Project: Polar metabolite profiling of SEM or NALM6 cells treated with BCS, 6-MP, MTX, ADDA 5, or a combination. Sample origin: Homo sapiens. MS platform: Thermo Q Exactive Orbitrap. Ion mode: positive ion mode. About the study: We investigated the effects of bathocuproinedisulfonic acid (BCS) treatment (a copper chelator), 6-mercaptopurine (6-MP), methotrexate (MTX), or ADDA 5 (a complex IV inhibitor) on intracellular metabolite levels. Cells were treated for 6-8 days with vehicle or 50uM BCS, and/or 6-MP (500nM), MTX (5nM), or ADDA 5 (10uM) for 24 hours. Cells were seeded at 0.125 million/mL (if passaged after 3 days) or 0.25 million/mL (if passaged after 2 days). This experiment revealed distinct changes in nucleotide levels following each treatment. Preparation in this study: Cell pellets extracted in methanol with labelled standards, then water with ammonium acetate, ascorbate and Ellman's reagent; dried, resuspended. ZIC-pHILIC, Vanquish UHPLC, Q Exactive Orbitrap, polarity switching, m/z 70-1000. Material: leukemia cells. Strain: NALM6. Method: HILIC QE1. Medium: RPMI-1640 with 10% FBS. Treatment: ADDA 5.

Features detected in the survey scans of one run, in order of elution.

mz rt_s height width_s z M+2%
81.045 309 7.4e5 8 - -
444.379 309 5.1e5 72 - -
435.219 309 4.9e5 146 1 -
124.094 309 2.4e5 24 - -
410.373 309 2.4e5 75 - -
837.917 309 2.4e5 30 1 -
412.389 309 2.2e5 75 - -
286.104 309 2.0e5 32 - -
503.230 309 1.9e5 83 - -
548.228 309 1.7e5 63 - -
216.075 309 1.7e5 27 - -
354.227 309 1.6e5 35 - -
525.280 309 1.6e5 69 - -
305.141 309 1.4e5 67 - -
521.196 309 1.3e5 71 - -
327.081 309 1.2e5 45 - -
121.076 309 1.2e5 65 - -
286.248 309 1.2e5 66 - -
290.268 309 1.1e5 51 - -
368.424 309 1.1e5 31 - -
167.154 309 1.1e5 74 - -
375.103 309 1.1e5 24 - -
260.185 309 1.0e5 58 - -
122.060 309 1.0e5 32 - -
152.070 309 9.7e4 34 - -
365.026 309 9.1e4 14 - -
319.065 310 7.8e5 42 1 -
113.023 310 5.5e5 26 - -
160.060 310 3.9e5 35 - -
370.167 310 2.4e5 148 - -
242.082 310 1.8e5 18 - -
320.060 310 1.6e5 21 - -
368.165 310 9.3e4 58 - -
327.118 310 9.2e4 14 - -
763.598 310 6.0e4 13 - -
366.242 312 5.5e5 42 1 -
721.505 312 5.3e5 146 1 -
438.220 312 4.2e5 144 - -
519.259 312 2.1e5 141 - -
202.082 312 1.5e5 24 - -
137.034 312 1.3e5 22 - -
485.219 312 9.1e4 14 - -
420.318 312 7.1e4 34 - -
113.034 312 6.9e4 8 - -
131.034 312 6.9e4 11 - -
124.090 314 5.9e5 11 - -
461.358 314 3.0e5 122 - -
102.057 314 1.2e5 19 - -
172.071 314 9.4e4 14 - -
299.087 314 6.7e4 22 - -
203.139 315 1.9e5 26 - -
397.202 315 7.0e4 22 - -
178.049 317 1.5e5 154 - -
192.138 317 1.2e5 58 - -
336.064 317 7.3e4 14 - -
317.097 318 2.3e5 37 - -
158.117 318 1.7e5 42 - -
124.124 320 1.5e5 43 - -
214.082 320 1.2e5 24 - -
231.108 320 8.5e4 18 - -
125.084 322 4.9e5 18 - -
440.942 322 2.1e5 64 - -
196.071 322 6.7e4 10 - -
176.091 323 6.1e5 24 - -
438.124 323 3.0e5 32 - -
119.081 323 2.8e5 43 - -
262.175 323 1.1e5 19 - -
102.051 323 7.3e4 13 - -
123.055 325 3.9e5 26 - -
138.076 325 2.5e5 34 - -
274.103 325 7.5e4 11 - -
129.102 327 5.6e5 21 - -
462.361 327 9.8e4 48 - -
158.081 327 7.4e4 21 - -
102.058 328 8.8e4 16 - -
242.113 328 7.2e4 19 - -
287.123 328 7.0e4 18 - -
143.081 330 6.8e5 39 - -
237.196 330 6.4e5 58 1 -
220.081 330 5.9e5 67 - -
189.087 330 4.5e5 26 - -
331.113 330 2.9e5 80 - -
72.044 330 2.6e5 40 - -
428.084 330 2.5e5 27 - -
410.073 330 2.4e5 27 - -
356.167 330 1.7e5 82 - -
148.097 330 9.8e4 29 - -
275.074 330 9.5e4 31 - -
194.044 330 8.8e4 35 - -
327.118 330 8.4e4 23 - -
131.162 330 7.7e4 14 - -
226.071 330 7.5e4 32 - -
170.092 330 7.4e4 29 - -
175.071 330 6.9e4 10 - -
333.129 330 6.4e4 21 - -
131.034 330 6.4e4 14 - -
389.118 330 6.3e4 18 - -
301.102 330 6.2e4 24 - -
288.071 330 5.9e4 8 - -
410.101 331 3.5e5 19 - -
